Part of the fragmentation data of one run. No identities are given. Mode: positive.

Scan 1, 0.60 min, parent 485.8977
85.0290 ... 4; 97.0289 ... 7; 109.0345 ... 3; 127.0393 ... 12; 145.0496 ... 7; 197.0427 ... 3; 414.8395 ... 100; 432.7946 ... 6; 432.8503 ... 73

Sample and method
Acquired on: Q Exactive
Run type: blank
Study: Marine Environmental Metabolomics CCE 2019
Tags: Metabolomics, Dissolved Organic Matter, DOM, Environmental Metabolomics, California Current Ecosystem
